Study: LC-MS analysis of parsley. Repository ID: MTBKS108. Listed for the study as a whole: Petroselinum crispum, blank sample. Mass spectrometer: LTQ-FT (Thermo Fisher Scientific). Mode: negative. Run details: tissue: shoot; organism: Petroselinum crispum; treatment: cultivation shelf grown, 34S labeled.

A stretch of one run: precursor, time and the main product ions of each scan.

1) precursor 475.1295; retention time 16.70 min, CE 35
# big peaks, over 33%
132.9085
# mid-size peaks, 8 to 33%
299.1817; 303.1225; 354.8206; 385.1163; 402.7085; 456.9964
# small peaks, up to 8%
174.9026; 301.1490; 386.8504

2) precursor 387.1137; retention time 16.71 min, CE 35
# big peaks, over 33%
341.1561

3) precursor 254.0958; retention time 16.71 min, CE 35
# big peaks, over 33%
166.8420; 179.1187; 208.1863; 210.0280
# mid-size peaks, 8 to 33%
147.9386; 227.1962; 236.0316
# small peaks, up to 8%
127.9855; 148.8218; 191.0461

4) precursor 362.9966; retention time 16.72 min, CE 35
# big peaks, over 33%
190.9673
# mid-size peaks, 8 to 33%
303.0084
# small peaks, up to 8%
110.9939

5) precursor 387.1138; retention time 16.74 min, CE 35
# big peaks, over 33%
341.1627

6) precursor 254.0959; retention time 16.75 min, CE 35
# big peaks, over 33%
178.9703; 208.1829; 209.9722; 235.9945
# mid-size peaks, 8 to 33%
139.1167; 165.9380; 170.9591; 225.9885

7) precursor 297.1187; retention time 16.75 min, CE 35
# big peaks, over 33%
251.1653
# small peaks, up to 8%
89.0303; 181.1127

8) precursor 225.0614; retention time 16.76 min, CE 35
# big peaks, over 33%
181.1043
# small peaks, up to 8%
154.9703

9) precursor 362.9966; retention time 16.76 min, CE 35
# big peaks, over 33%
191.0079
# mid-size peaks, 8 to 33%
303.0515

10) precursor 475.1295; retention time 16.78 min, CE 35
# big peaks, over 33%
297.8298; 327.2520; 329.0479; 342.0487; 378.0471; 385.1642; 432.4958; 457.3828
# mid-size peaks, 8 to 33%
134.0426; 135.9967; 299.9857; 386.2204; 389.3908; 429.0478
# small peaks, up to 8%
340.1535

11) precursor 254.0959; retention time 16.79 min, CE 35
# big peaks, over 33%
206.0879; 208.1038; 210.0631
# mid-size peaks, 8 to 33%
109.9834; 126.8298; 136.0014; 139.9345; 174.1363; 176.1018; 180.0052; 181.9670; 187.2421; 224.9743; 226.0639; 234.2691; 237.0223
# small peaks, up to 8%
134.0417; 163.8847

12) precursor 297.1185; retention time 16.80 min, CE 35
# big peaks, over 33%
251.0753
